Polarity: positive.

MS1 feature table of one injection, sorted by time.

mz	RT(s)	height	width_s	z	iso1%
913.427	949	9.3e1	5	1	51
720.450	949	8.2e1	5	-	-
569.421	949	8.0e1	5	-	-
793.467	949	7.7e1	7	-	-
600.417	949	7.4e1	6	-	-
489.351	949	6.8e1	14	-	-
773.378	949	6.7e1	4	-	-
571.413	949	6.1e1	5	-	-
543.375	949	5.8e1	5	-	-
886.559	949	4.8e1	6	-	-
651.414	949	4.5e1	6	-	-
703.430	949	4.2e1	6	-	-
545.379	949	4.1e1	5	-	-
688.423	949	3.6e1	6	-	-
718.436	950	1.5e2	6	1	61
649.395	950	1.2e2	5	-	-
868.575	950	1.1e2	5	1	52
725.420	950	9.0e1	4	-	-
850.567	950	8.9e1	4	-	-
503.335	950	8.1e1	5	-	-
733.412	950	7.9e1	12	-	-
765.445	950	7.7e1	5	-	-
773.368	950	7.5e1	4	-	-
547.405	950	7.5e1	6	-	-
515.361	950	6.6e1	6	1	40
726.433	950	6.5e1	6	-	-
717.401	950	6.1e1	9	-	-
589.471	950	5.4e1	7	-	-
665.392	950	5.1e1	5	-	-
762.466	950	4.9e1	5	-	-
701.439	950	3.6e1	9	-	-
797.433	950	1.4e2	6	-	-
613.468	950	1.2e2	8	-	-
335.257	950	1.0e2	18	1	24
601.423	950	8.5e1	5	-	-
559.394	950	7.1e1	5	-	-
729.449	950	5.6e1	2	-	-
505.357	950	4.5e1	5	-	-
833.508	951	1.1e2	7	-	-
599.416	951	7.7e1	3	-	-
615.412	951	6.8e1	4	1	61
515.375	951	6.0e1	5	-	-
655.424	951	4.5e1	6	-	-
672.419	951	3.9e1	7	-	-
971.591	951	3.6e1	13	-	-
349.231	951	3.6e1	6	-	-
867.545	951	3.5e1	6	-	-
625.442	951	7.2e1	7	1	56
964.608	951	6.9e1	5	-	-
507.393	951	6.3e1	5	-	-
861.494	951	4.8e1	8	-	-
435.287	951	4.2e1	5	-	-
843.476	952	9.7e1	5	1	58
764.448	952	9.7e1	2	-	-
554.517	952	6.9e1	10	-	-
761.419	952	5.9e1	4	-	-
835.451	952	5.7e1	3	-	-
507.403	952	5.3e1	5	-	-
768.552	952	5.1e1	5	-	-
730.458	952	3.5e1	8	-	-
717.568	952	7.4e1	10	-	-
643.459	952	5.8e1	8	-	-
962.606	952	3.6e1	3	-	-
780.524	953	1.2e2	7	-	-
967.571	953	4.8e1	3	-	-
801.461	953	1.4e2	7	1	52
871.523	953	5.2e1	9	-	-
311.234	953	5.1e1	3	-	-
963.605	953	4.4e1	12	-	-
716.562	954	1.4e2	11	-	-
584.438	954	8.1e1	4	-	-
595.468	954	5.0e1	4	-	-
726.436	954	4.1e1	5	-	-
603.464	954	3.9e1	4	-	-
836.581	954	8.5e1	6	-	-
754.518	954	7.3e1	3	-	-
866.537	954	6.6e1	8	-	-
112.017	954	4.3e1	3	-	-
685.251	955	7.5e1	5	-	-
505.349	955	7.0e1	7	-	-
800.540	955	6.2e1	4	-	-
906.574	955	6.0e1	7	-	-
737.499	955	5.1e1	3	-	-
545.381	955	4.5e1	4	-	-
782.516	955	1.2e2	5	-	-
585.433	955	1.1e2	8	1	41
567.404	955	7.8e1	5	-	-
593.476	955	7.2e1	3	-	-
730.472	955	5.8e1	6	-	-
794.531	955	5.2e1	6	-	-
734.409	955	4.3e1	3	-	-
891.582	955	4.3e1	4	-	-
635.242	955	3.8e1	5	-	-
653.268	956	1.2e2	6	1	40
636.264	956	1.0e2	6	-	-
741.406	956	1.0e2	4	-	-
707.409	956	9.5e1	5	-	-
729.459	956	6.9e1	11	-	-
865.483	956	5.4e1	15	-	-
733.424	956	5.1e1	6	-	-
837.594	956	5.1e1	5	-	-
177.054	956	4.4e1	25	-	-
527.373	956	4.2e1	5	-	-
415.225	956	4.0e1	5	-	-
569.410	956	3.6e1	5	-	-
831.491	956	1.5e2	4	-	-
671.273	956	6.2e1	9	-	-
899.429	956	5.6e1	6	-	-
188.957	956	4.3e1	32	-	-
190.958	956	4.0e1	6	-	-
809.552	957	1.3e2	6	1	49
144.983	957	5.2e1	24	-	-
702.450	957	3.9e1	6	-	-
701.447	957	3.6e1	8	-	-
753.294	957	3.5e1	3	-	-
953.566	957	1.6e2	10	1	64
655.278	957	6.2e1	12	-	-
341.210	957	4.4e1	5	-	-
452.294	957	3.8e1	3	-	-
651.429	957	3.7e1	6	-	-
964.625	957	3.6e1	5	-	-
960.660	957	3.4e1	10	-	-
615.418	958	1.6e2	5	1	61
633.416	958	1.4e2	5	-	-
649.410	958	1.2e2	5	-	-
435.288	958	1.0e2	5	1	35
665.408	958	8.0e1	6	1	54
911.536	958	7.0e1	12	1	53
381.241	958	6.6e1	5	-	-
632.411	958	6.0e1	5	-	-
507.393	958	5.5e1	5	-	-
352.317	958	5.2e1	9	-	-
399.255	958	5.1e1	5	-	-
221.155	958	4.1e1	5	-	-
163.109	958	3.5e1	6	-	-
383.255	958	1.2e2	5	-	-
451.285	958	1.1e2	5	-	-
645.268	958	1.0e2	5	1	53
316.204	958	1.0e2	3	-	-
661.423	958	5.8e1	4	-	-
391.279	958	4.8e1	7	-	-
935.626	958	4.7e1	10	-	-
860.526	958	4.5e1	13	-	-
838.569	958	4.1e1	5	-	-
743.382	958	3.9e1	2	-	-
237.149	958	3.6e1	6	-	-
573.485	959	1.2e2	12	1	40
313.270	959	7.3e1	17	-	-
631.406	959	6.7e1	3	-	-
486.259	959	4.5e1	6	-	-
547.422	959	4.5e1	7	-	-
467.281	959	4.3e1	5	-	-
833.486	959	1.2e2	5	-	-
584.437	959	5.1e1	3	-	-
840.582	959	4.2e1	5	-	-
282.279	959	4.0e1	14	-	-
382.248	959	3.5e1	6	-	-
749.402	960	6.0e1	6	-	-
467.373	960	3.7e1	8	-	-
940.584	961	5.0e1	5	-	-
967.563	961	4.1e1	6	-	-
821.554	961	3.9e1	4	-	-
745.432	962	1.3e2	6	1	55
889.579	962	1.1e2	5	1	56
739.392	962	7.4e1	4	-	-
815.508	962	4.9e1	2	-	-
585.445	962	4.8e1	4	-	-
897.416	962	4.0e1	4	-	-
593.269	962	3.9e1	7	-	-
834.576	962	1.1e2	4	1	52
779.422	962	6.1e1	4	-	-
727.441	962	4.5e1	6	-	-
349.235	962	4.4e1	6	-	-
795.551	962	4.1e1	5	-	-
647.386	962	4.0e1	6	-	-
583.406	963	9.7e1	2	1	52
705.387	963	9.5e1	3	1	41
503.340	963	7.4e1	6	1	38
543.368	963	7.0e1	5	1	37
729.469	963	4.2e1	5	-	-
895.423	964	4.9e1	4	-	-
391.285	964	4.8e1	4	-	-
620.263	965	7.9e1	13	-	-
754.530	965	6.4e1	9	-	-
383.363	965	6.9e1	14	1	35
102.128	966	9.0e1	57	-	-
953.556	966	6.4e1	6	-	-
805.510	966	5.2e1	4	-	-
383.258	966	3.9e1	3	-	-
760.482	966	4.4e1	4	-	-
815.499	967	5.6e1	7	-	-
816.491	967	3.7e1	3	-	-
789.520	967	3.6e1	3	-	-
859.500	967	1.5e2	4	1	67
817.485	967	1.1e2	5	1	63
335.254	967	5.8e1	5	-	-
810.552	967	5.1e1	5	-	-
766.467	967	4.2e1	5	-	-
641.473	968	7.9e1	3	1	43
777.444	968	7.1e1	5	-	-
